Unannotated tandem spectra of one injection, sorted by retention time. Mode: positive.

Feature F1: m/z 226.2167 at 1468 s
strong (>30%): 141.0856 166.1534 167.1416
medium (5-30%): 127.1520 168.1965 169.2124 185.1086 208.2441 209.2688
weak (<5%): 83.0254 142.1747 180.1964 183.2152 198.2287

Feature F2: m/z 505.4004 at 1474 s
strong (>30%): 487.3297 488.4097 497.0777
medium (5-30%): 253.1238 281.3025 366.3013 417.2925 421.2826 444.9622 446.3197 447.2162 449.4190 463.6562 470.3680 495.9557 499.3698
weak (<5%): 269.1008 428.2389

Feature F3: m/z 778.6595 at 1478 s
strong (>30%): 743.6628 761.7065
medium (5-30%): 731.7131 760.7286
weak (<5%): 762.7510 763.5108

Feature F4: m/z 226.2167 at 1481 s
strong (>30%): 86.1212 100.0808 166.1032 167.1662
medium (5-30%): 140.1578 150.1914 155.2003 184.1974 208.1312 209.2073
weak (<5%): 125.1422 143.1812 154.1822 164.9915 185.0259

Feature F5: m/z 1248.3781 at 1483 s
strong (>30%): 237.0802
medium (5-30%): 137.1631 214.7781 223.0649 238.0820 264.8070 458.4430 465.7086 522.1787 770.5715 793.1102 850.8720 851.3508 943.3854 996.2435
weak (<5%): 210.8224 220.0725 338.8961

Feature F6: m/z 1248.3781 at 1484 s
strong (>30%): 237.0801
medium (5-30%): 207.0686 223.0648 311.0977
weak (<5%): 150.8783 196.1058 206.8743 246.9886 266.8929 298.0442 306.2529 321.3609 398.2309 415.7326 650.3909 672.8608 862.4125 1027.4058

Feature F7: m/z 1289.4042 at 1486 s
strong (>30%): 867.0760 939.1372 948.9194 1189.1318 1231.5732 1239.0533 1242.3804 1249.3721 1253.7430 1271.1522 1272.0248 1273.0522
medium (5-30%): 811.0571 1013.7926 1204.7415 1243.2739 1263.8729 1269.9806

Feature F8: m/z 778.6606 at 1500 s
strong (>30%): 743.5765 761.5692
medium (5-30%): 731.5535 760.6522
weak (<5%): 646.5221 742.2420 762.3839 763.2692

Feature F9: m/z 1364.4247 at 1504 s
strong (>30%): 1306.0980 1307.1210 1346.1146
medium (5-30%): 943.6997 1064.9282 1092.9916 1121.3164 1130.1189 1180.5149 1209.2800 1273.9014 1282.4727 1302.0907 1304.6892 1321.7612 1330.8419 1334.4106 1347.0812

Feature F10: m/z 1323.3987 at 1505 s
strong (>30%): 237.0801
medium (5-30%): 174.0309 223.0651 235.0450 238.0804 239.0788 249.1385 282.9568 316.0556 408.1413 571.4102 649.6464 656.0406 758.3986 795.2543 887.4573 1128.4417 1221.0043

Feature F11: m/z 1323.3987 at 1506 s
strong (>30%): 237.0800
medium (5-30%): 99.9802 205.1524 207.0699 223.0650 238.0790 241.0702 263.0211 641.6016 668.8450 1077.5051 1287.2150
weak (<5%): 232.1596 268.8523 281.0548 543.4177 592.5115 932.2773

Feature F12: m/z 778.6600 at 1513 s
strong (>30%): 743.6286 761.6020 778.6546
medium (5-30%): 731.6502 742.9611 760.7272
weak (<5%): 762.6598

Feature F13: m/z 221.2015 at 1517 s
strong (>30%): 161.0773 162.0118 175.1513 193.1078 203.1417 204.0981
medium (5-30%): 123.0628 125.1244 133.1474 135.1392 139.1201 163.1413 164.1614 165.2122 173.1805 179.0841 180.1693 209.0802

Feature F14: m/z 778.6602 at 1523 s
strong (>30%): 743.6992 761.6498
medium (5-30%): 731.6158 742.9856 760.8141
weak (<5%): 762.8723

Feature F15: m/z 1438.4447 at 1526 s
strong (>30%): 553.7748 1111.1892 1183.1210 1252.4905 1293.6444 1328.1976 1375.0675 1378.1937 1379.1736 1380.5312 1395.3828 1402.5161 1418.9081 1420.2031
medium (5-30%): 1086.0637 1281.1182 1300.8988 1385.3904

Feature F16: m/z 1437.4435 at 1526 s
strong (>30%): 1352.9987 1376.5094 1377.6332 1419.0750
medium (5-30%): 385.3860 984.1085 1174.9518 1194.9042 1352.1129 1379.0544 1380.2233 1380.9620 1392.0735 1405.8239 1407.5319 1417.9701 1420.1091 1427.9932

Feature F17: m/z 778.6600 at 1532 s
strong (>30%): 743.6962 761.6808
medium (5-30%): 731.5777 743.0450 760.8535
weak (<5%): 646.5244 762.7985 763.6337

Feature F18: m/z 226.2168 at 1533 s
strong (>30%): 100.1275 141.1101 166.1261 167.2081
medium (5-30%): 123.1213 126.1574 140.1376 150.1867 155.2039 168.1846 184.2104 185.0296 208.2336 209.2454
weak (<5%): 125.0625 127.1533 142.0126 194.2480

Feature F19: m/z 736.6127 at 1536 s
strong (>30%): 179.0014 194.9965 197.0121 210.9913
medium (5-30%): 180.9808 192.9808 196.9757 213.0071 214.9864 229.0020 431.2839 447.2788 449.2945
weak (<5%): 198.9919

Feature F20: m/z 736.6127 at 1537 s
strong (>30%): 701.5947 719.5751
medium (5-30%): 700.9706 718.8406 720.6116 721.5233
weak (<5%): 703.6235 718.0469 722.5523

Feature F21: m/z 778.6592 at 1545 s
strong (>30%): 743.6271 761.6544
medium (5-30%): 731.6491 760.8200
weak (<5%): 646.6505 762.4571 763.4433

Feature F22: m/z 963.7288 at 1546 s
strong (>30%): 655.5537 945.8254
medium (5-30%): 291.2265 347.3062 927.9385 946.8434
weak (<5%): 329.2729 656.2268 928.9088

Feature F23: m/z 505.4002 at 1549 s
strong (>30%): 253.1017 487.4345 497.0422 505.3942
medium (5-30%): 269.0746 445.1627 488.4331
weak (<5%): 227.2097 235.2888 267.0241 283.2636 295.3124 417.3001 446.1391 447.1664 459.3641 464.3163 477.2715

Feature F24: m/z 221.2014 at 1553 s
strong (>30%): 161.1152 162.0601 193.0771 203.1930 204.1498
medium (5-30%): 122.1238 123.1116 147.1039 150.0832 151.1071 163.0753 165.0612 175.1345 177.2184 178.1876 179.1148 180.0833 209.0374

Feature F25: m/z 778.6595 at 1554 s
strong (>30%): 743.6362 761.6031
medium (5-30%): 731.5250 742.8517 760.7125
weak (<5%): 646.4967 762.4216 763.3102

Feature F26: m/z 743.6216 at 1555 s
strong (>30%): 209.0122 221.0486 237.0435 239.0591 253.0384
medium (5-30%): 193.0172 196.9756 211.0277 225.0070 227.0228 243.0175 255.0541 271.0491 743.6236
weak (<5%): 179.0016 180.9807 194.9967 235.0277

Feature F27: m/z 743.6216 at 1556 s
strong (>30%): 461.2842 473.3546 489.2932 701.6043 713.5404 724.8976 725.6429
medium (5-30%): 235.0342 237.0264 252.9493 472.7284 477.3602 479.2944 491.3303 507.3235 683.5976 731.5646
weak (<5%): 221.0448

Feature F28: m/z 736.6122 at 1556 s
strong (>30%): 179.0014 194.9965 197.0122 210.9913 229.0018
medium (5-30%): 192.9808 196.9758 213.0071 431.2838 449.2945
weak (<5%): 180.9808 198.9915 214.9863 447.2783 469.1960 610.3582

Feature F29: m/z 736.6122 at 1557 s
strong (>30%): 701.5833 719.6066
medium (5-30%): 718.6792 721.1372
weak (<5%): 722.5444

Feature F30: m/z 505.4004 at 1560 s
strong (>30%): 253.0406 487.4145 488.3632 496.8961
medium (5-30%): 267.0640 269.0522 283.1696 375.1624 376.7750 417.3351 445.3466 447.3097 448.0499 464.3144 465.7446 469.3946 486.5330 497.5150

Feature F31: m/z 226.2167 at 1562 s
strong (>30%): 86.1235 100.1263 141.1678 166.1183 167.1621
medium (5-30%): 123.1308 140.1871 150.1898 168.1588 185.0635 208.1239 209.1960
weak (<5%): 156.1067 180.2249 198.1573

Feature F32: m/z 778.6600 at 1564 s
strong (>30%): 171.1196 233.0998 432.3513
medium (5-30%): 149.9953 273.1285 289.8651 469.4758 543.8317 556.3745

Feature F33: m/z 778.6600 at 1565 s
strong (>30%): 743.6769 761.6329
medium (5-30%): 507.5062 731.6298 743.0317 760.6833
weak (<5%): 392.4059 521.5150 535.4662 547.5336 646.5681 762.5067 763.2538

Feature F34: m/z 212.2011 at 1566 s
strong (>30%): 141.1225 152.1309 212.2034
medium (5-30%): 123.1203 126.1446 140.1562 153.1263 170.1843 194.2138 195.1902
weak (<5%): 109.0263 124.1644 125.1255 136.1698 142.1783 156.1842 166.0987 180.1532

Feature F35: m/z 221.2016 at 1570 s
strong (>30%): 175.1882 193.1277 203.2007 204.0952
medium (5-30%): 124.0464 161.1280 162.0976 164.1459 165.2168 173.1355 179.2039 180.2180 209.1328 211.1359
weak (<5%): 110.0255 150.1819 153.0465 157.1916

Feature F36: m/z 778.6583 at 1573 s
strong (>30%): 171.1200 507.4425
medium (5-30%): 115.0945 123.1159 135.1175 154.1380 232.0258 404.1488 433.1057 479.4190 481.4239 497.8768 506.0755 521.4579 598.0696 642.9852 669.7830 683.8896

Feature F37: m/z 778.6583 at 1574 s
strong (>30%): 743.5905 761.6390
medium (5-30%): 507.4310 521.4797 535.4756 731.5400 760.8034 778.6644
weak (<5%): 479.4337 493.4858 519.5208 547.5023 762.7788

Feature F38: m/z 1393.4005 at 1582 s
strong (>30%): 1375.1473 1376.2294
medium (5-30%): 684.0260 891.7850 1011.6270 1080.7822 1112.6926 1125.3330 1250.2738 1298.6044 1303.8796 1318.3275 1328.2952 1331.5393 1344.9318 1352.9766 1357.7041 1373.8524

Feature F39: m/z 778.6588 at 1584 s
strong (>30%): 743.6379 761.6822
medium (5-30%): 507.4928 521.4586 535.4641 731.6563 760.8463
weak (<5%): 522.6174 533.5233 763.0291

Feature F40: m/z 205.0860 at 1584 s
strong (>30%): 205.0867
medium (5-30%): 158.9561

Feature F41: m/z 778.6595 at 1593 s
strong (>30%): 171.1207 177.9943 218.1287 230.7345 233.1034 260.1558 267.9437 384.7318 434.1547 458.0522 501.6111 562.3947 635.9149 698.2482 722.6008
medium (5-30%): 227.0081 283.0084 328.7843

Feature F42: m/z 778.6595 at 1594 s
strong (>30%): 743.6762 761.7051
medium (5-30%): 731.7090 760.8514
weak (<5%): 507.5197 762.8400 763.7310

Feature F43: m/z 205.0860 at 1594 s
strong (>30%): 205.0861
medium (5-30%): 195.2250

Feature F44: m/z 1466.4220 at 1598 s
strong (>30%): 1318.7432 1319.9825 1350.5132 1402.0922 1405.8643 1430.3380 1431.1298 1448.3951 1449.2598 1450.1392 1451.0209
medium (5-30%): 1077.9321 1169.7831 1174.1853 1333.8248 1394.9561 1407.4617 1410.3462

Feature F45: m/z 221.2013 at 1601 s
strong (>30%): 221.2009
medium (5-30%): 193.1913 203.2448 204.1914
weak (<5%): 123.1464 124.0819 136.1163 147.1840 149.9754 161.0586 162.0461 163.1700 164.0707 165.1984 173.2112 175.2235 177.1666 208.9578

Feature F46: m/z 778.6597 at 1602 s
strong (>30%): 108.8551 114.1332 171.1201 178.1318 183.8958 213.2502 244.9806 289.7677 338.8900 373.1326 470.2336 497.7437 552.3074 625.3503 739.1739 760.7526

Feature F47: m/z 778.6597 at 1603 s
strong (>30%): 743.6431 761.6561
medium (5-30%): 731.6599 760.7393
weak (<5%): 646.6703 763.4573

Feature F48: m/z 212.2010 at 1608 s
strong (>30%): 72.0875 86.0810 100.1326 141.1039 152.1514
medium (5-30%): 123.1532 126.1414 153.2027 154.1441 155.1579 169.1667 194.1483 195.2148
weak (<5%): 108.1145 124.1286 127.0586 128.0691 179.0680

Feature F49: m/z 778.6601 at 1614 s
strong (>30%): 250.2544 262.2584 351.1557 445.3282 522.5355
medium (5-30%): 169.2010 187.0312 192.0429 475.7897 645.3292

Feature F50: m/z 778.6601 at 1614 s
strong (>30%): 743.5663 761.6033
medium (5-30%): 731.6189 760.8451
weak (<5%): 598.5345 760.0627 762.5499 763.5948 769.7754

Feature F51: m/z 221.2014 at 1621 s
strong (>30%): 203.1912 204.1698
medium (5-30%): 133.0826 137.1237 161.0712 162.0844 163.2007 165.0579 173.0408 177.1168 179.0825 180.0906 193.1162 209.0950
weak (<5%): 95.1205 111.1178

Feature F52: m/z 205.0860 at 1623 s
strong (>30%): 192.0990 205.0865

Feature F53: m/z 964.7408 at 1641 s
strong (>30%): 291.2331 441.2398 442.2444
medium (5-30%): 165.1285 177.1636 202.9784 217.8892 240.0226 241.0176 292.2375 311.2948 424.2301 493.3077 676.5115 693.5130 732.4330 928.8051 931.2475

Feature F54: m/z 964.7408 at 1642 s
strong (>30%): 643.4556 946.7575
medium (5-30%): 259.1877 647.5002 928.7677 929.9150 947.7911 964.7553
weak (<5%): 655.6015

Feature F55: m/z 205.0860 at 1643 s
strong (>30%): 163.1129 205.0866

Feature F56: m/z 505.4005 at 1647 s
strong (>30%): 252.9728 487.4026 488.3430 496.9764
medium (5-30%): 267.0678 269.0611 283.0820 321.2703 417.1292 429.3445 445.2671 446.5366 447.2309 459.3693 463.9031 469.3744 489.2149 499.9154

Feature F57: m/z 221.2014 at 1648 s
strong (>30%): 161.1086 162.0572 175.1868 203.1723
medium (5-30%): 79.0921 119.0312 136.1155 155.0850 159.1156 163.1454 165.0543 173.1507 179.1879 185.1740 193.0072 204.0938 206.0640 209.1111

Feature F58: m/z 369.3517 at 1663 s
strong (>30%): 135.0949 147.0884 149.1118 161.1528 175.1675 189.1842 203.1865 215.1724 229.1909 233.2220 243.2202 257.1970 259.2388 273.2348 287.2750
medium (5-30%): 217.1777 219.2097 247.2653

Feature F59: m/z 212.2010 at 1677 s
strong (>30%): 86.1012 100.1111 141.1035
medium (5-30%): 127.1389 152.1326 170.1964 194.1682 195.2209
weak (<5%): 58.0367 155.1674 166.1073 180.1267

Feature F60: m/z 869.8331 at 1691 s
strong (>30%): 582.5524 584.5736
medium (5-30%): 111.1378 290.9634 520.3606 555.8776 565.5228 577.5157 587.5000 591.5353 599.5009 613.5168 631.8908 708.9414 736.8772 802.2449 808.6566 850.6060

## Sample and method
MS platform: LTQ Velos ETD
Sample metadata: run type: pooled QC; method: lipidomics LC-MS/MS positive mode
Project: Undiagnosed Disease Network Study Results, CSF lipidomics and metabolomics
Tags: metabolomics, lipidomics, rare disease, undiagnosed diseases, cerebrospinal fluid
